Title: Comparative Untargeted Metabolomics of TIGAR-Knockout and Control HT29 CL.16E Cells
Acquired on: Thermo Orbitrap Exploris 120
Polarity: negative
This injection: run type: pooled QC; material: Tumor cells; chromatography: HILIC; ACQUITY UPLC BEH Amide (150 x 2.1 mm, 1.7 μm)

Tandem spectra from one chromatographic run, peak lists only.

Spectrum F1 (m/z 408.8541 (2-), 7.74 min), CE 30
**very strong** 400.8675, 416.8414
**strong** 294.9037, 202.0788, 312.9148, 310.8777
**medium** 203.0866, 188.9393, 206.9496, 506.8326, 522.8035
**weak** 201.0717, 204.9141, 401.8724, 612.8010, 90.9917, 418.8415, 628.7741, 718.7609, 328.8897, 417.8443, 359.8914

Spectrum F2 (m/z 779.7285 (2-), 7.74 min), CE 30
**very strong** 726.7482, 779.7308
**strong** 718.7607, 202.0788, 673.7671, 203.0863, 665.7784
**medium** 727.2504, 1476.4844, 727.7471, 719.2625, 612.7974, 201.0714, 1460.5031
**weak** 719.7572, 620.7822, 771.7375, 400.8688, 674.2620, 1036.6578

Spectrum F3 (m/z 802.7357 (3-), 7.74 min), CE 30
**very strong** 789.4032
**strong** 718.7605, 754.0823, 202.0788, 789.7290, 790.0709, 203.0866
**medium** 771.7422, 758.7579, 754.4082, 201.0714, 1089.6499, 754.7617, 1036.6564
**weak** 612.7954, 734.7407, 983.6795, 719.7798, 1460.5342, 772.2446, 1142.6156, 1090.1411

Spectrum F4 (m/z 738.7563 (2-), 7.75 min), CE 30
**very strong** 718.7601
**strong** 665.7780
**medium** 719.2612, 719.7618
**weak** 202.0788, 666.2769, 612.7962, 203.0868

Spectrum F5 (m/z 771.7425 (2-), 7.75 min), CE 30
**very strong** 718.7609, 771.7435
**strong** 665.7792
**medium** 719.2619, 202.0788, 1460.5135, 203.0868, 612.7985
**weak** 719.7597, 759.4072, 666.2813, 400.8678, 724.0858, 201.0727

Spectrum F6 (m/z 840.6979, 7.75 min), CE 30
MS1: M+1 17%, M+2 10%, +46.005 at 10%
**very strong** 734.7338, 718.7602, 840.6975, 202.0788
**strong** 612.7964, 203.0863
**medium** 628.7692, 201.0721, 735.7385
**weak** 787.7141, 719.7565, 779.7283, 726.7499, 734.9042, 506.8310

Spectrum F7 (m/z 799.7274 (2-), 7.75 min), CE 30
**very strong** 779.7300
**strong** 718.7606, 726.7468, 771.7426, 202.0788
**medium** 203.0864, 780.2277, 780.7274, 775.7501, 747.7397
**weak** 201.0725, 727.2585, 665.7814, 766.7450, 772.7469, 727.7563, 772.2425, 673.7636, 776.2513, 719.7598, 719.2625, 400.8681

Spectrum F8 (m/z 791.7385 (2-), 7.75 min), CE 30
**very strong** 771.7438
**strong** 718.7615
**medium** 772.2407, 202.0788, 772.7424, 719.2611
**weak** 665.7786, 203.0867

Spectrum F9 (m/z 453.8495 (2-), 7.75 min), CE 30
**very strong** 400.8672
**strong** 202.0788, 506.8322
**medium** 203.0865, 294.9042, 612.7989, 188.9392, 312.9136
**weak** 401.8718, 201.0725, 718.7684, 206.9507

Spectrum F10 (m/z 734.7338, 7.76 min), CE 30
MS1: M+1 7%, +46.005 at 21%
**very strong** 628.7708, 612.7964, 202.0788
**strong** 203.0867, 506.8333, 734.7366
**medium** 522.8048, 201.0710, 620.7863, 613.8079, 681.7545
**weak** 629.7777, 628.9041, 673.7712, 400.8693, 507.8347, 567.8076, 652.7889

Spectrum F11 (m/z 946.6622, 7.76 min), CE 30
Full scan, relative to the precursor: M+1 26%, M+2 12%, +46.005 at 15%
**very strong** 840.6976, 946.6623, 824.7252, 202.0788
**strong** 203.0865
**medium** 734.7364, 718.7589, 841.6990, 201.0709, 893.6807
**weak** 832.7170, 825.7263, 840.4916, 885.6945, 925.6907

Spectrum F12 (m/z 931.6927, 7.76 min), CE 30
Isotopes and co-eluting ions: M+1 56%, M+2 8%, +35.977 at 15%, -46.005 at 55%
**very strong** 824.7245
**strong** 825.7266, 718.7609
**medium** 931.6917, 202.0788, 877.7054, 203.0863, 826.7278
**weak** 771.7445, 878.2019, 825.2122, 719.7603, 612.7984, 878.7061, 201.0721

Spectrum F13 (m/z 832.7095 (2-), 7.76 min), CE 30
**very strong** 832.7125, 779.7292
**strong** 202.0788, 771.7429, 726.7483, 203.0862
**medium** 718.7621, 780.2312, 780.7269, 201.0718, 1582.4647, 772.2473
**weak** 727.2501, 1566.4604, 673.7653, 665.7814, 202.0552, 776.7267, 779.4588, 772.7458, 813.7355, 819.3580

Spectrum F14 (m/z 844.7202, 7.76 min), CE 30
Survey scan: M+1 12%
**very strong** 771.7426, 824.7247
**strong** 718.7604
**medium** 772.2401, 825.2251, 202.0788, 825.7269, 203.0866, 772.7437
**weak** 719.2597, 665.7733, 719.7634, 789.4005, 188.9383, 400.8657

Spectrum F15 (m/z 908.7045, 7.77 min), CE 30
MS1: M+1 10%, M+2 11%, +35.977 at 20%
**very strong** 824.7245
**strong** 202.0788
**medium** 203.0863, 860.0485, 718.7584
**weak** 825.7199, 895.3667, 864.7211, 201.0712, 877.7133, 860.3829

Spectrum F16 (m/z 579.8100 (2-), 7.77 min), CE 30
**very strong** 559.8140
**strong** 506.8318, 400.8672, 612.7970
**medium** 718.7605, 202.0788, 560.3154, 203.0864, 554.8320
**weak** 930.6959, 188.9395, 824.7220, 560.8188, 201.0712

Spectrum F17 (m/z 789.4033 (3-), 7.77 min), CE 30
**very strong** 789.4045, 754.0829
**strong** 202.0788, 203.0868, 718.7585
**medium** 775.7522, 754.4200, 1089.6416, 1036.6588, 1142.6167, 983.6724, 754.7458, 188.9395, 201.0707, 719.1005
**weak** 726.7460, 930.7029, 722.7654, 766.7419, 400.8676, 984.1692, 776.7477

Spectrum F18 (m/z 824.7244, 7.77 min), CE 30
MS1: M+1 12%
**very strong** 718.7602, 824.7243
**medium** 612.7961, 771.7431, 202.0788, 719.7634, 203.0860
**weak** 665.7774

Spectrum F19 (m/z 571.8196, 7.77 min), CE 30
**very strong** 400.8672, 506.8314, 202.0788
**strong** 203.0862
**medium** 201.0712, 106.9865
**weak** 400.9349, 401.8691

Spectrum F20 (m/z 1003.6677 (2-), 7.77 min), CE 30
**very strong** 983.6708
**strong** 930.6888
**medium** 984.1723, 202.0788, 203.0865, 984.6744
**weak** 931.1837, 877.7059, 201.0707

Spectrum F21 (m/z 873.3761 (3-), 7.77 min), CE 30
**very strong** 860.0468, 824.7237
**strong** 202.0788, 860.3678
**medium** 860.7095, 853.7056, 203.0864, 825.0352, 825.3909, 832.7122, 789.4106
**weak** 201.0713, 1195.6089, 1248.5760, 854.2168, 861.0493, 789.7422, 833.2194

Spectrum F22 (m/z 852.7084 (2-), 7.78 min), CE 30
**very strong** 832.7114
**strong** 824.7258, 779.7294, 202.0788, 203.0864
**medium** 771.7427, 833.2076, 828.7268, 833.7087, 718.7590, 800.7151, 201.0720, 780.2336
**weak** 789.4088, 819.7308, 825.3967, 825.2263, 772.2485, 726.7454, 825.0571, 790.0771, 202.1018

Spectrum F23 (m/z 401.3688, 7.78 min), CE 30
**very strong** 294.9037, 312.9144
**strong** 202.0788
**medium** 188.9393, 203.0860, 206.9498
**weak** 295.9090, 201.0707, 268.9243

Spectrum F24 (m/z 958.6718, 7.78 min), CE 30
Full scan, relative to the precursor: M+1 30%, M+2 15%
**very strong** 202.0788, 203.0863
**strong** 938.6769, 885.6915, 930.6813, 877.7054
**medium** 824.7225, 832.7193, 201.0712, 939.1877, 939.6877, 886.1857, 925.6887, 202.0553, 202.1017
**weak** 895.3630, 833.2103, 878.2121, 200.1409, 946.6512, 551.5662, 779.7285

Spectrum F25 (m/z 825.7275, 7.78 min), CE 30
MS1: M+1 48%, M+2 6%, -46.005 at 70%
**very strong** 718.7607
**strong** 612.7962, 719.7637
**medium** 771.7428, 825.7276, 202.0788, 720.7637
**weak** 203.0860, 772.2465, 665.7793, 719.2573, 772.7452, 613.7994, 506.8295

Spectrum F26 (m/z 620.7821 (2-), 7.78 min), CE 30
**very strong** 567.8015, 620.7831, 202.0788, 400.8671, 506.8329
**strong** 203.0862, 559.8155, 612.7956, 734.7333, 718.7617
**medium** 568.3039, 628.7742, 416.8416, 522.8092, 840.7023, 514.8229, 568.8073, 188.9407, 201.0717, 824.7281, 1142.6018, 946.6699

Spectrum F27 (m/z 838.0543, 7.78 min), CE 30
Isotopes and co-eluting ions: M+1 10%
**very strong** 202.0788
**strong** 203.0861, 789.4032
**medium** 754.0792, 824.7263, 201.0713, 718.7672, 790.0851, 188.9396, 825.0679, 754.7576, 202.1018
**weak** 825.3953, 754.4246, 789.7275, 789.9047, 185.8195, 141.0643, 400.8715, 92.8777

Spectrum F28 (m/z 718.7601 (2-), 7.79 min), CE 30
**very strong** 718.7599, 612.7958, 665.7779
**medium** 202.0788, 666.2756, 506.8322
**weak** 930.6852, 203.0865, 613.7993, 400.8673, 1354.5406, 824.7286, 666.7791, 983.6619, 877.7109, 1036.6517, 683.4457, 188.9393, 613.2960

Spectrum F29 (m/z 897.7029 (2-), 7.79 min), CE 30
**very strong** 877.7080
**strong** 824.7252
**medium** 878.2000, 878.7025, 202.0788
**weak** 203.0863, 825.2254, 771.7426

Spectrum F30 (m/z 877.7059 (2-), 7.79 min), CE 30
**very strong** 877.7066, 824.7249
**strong** 771.7429
**medium** 825.2253, 202.0788, 865.3713, 203.0862, 825.7241
**weak** 772.2495, 830.0472, 1672.4368, 718.7588, 794.7321
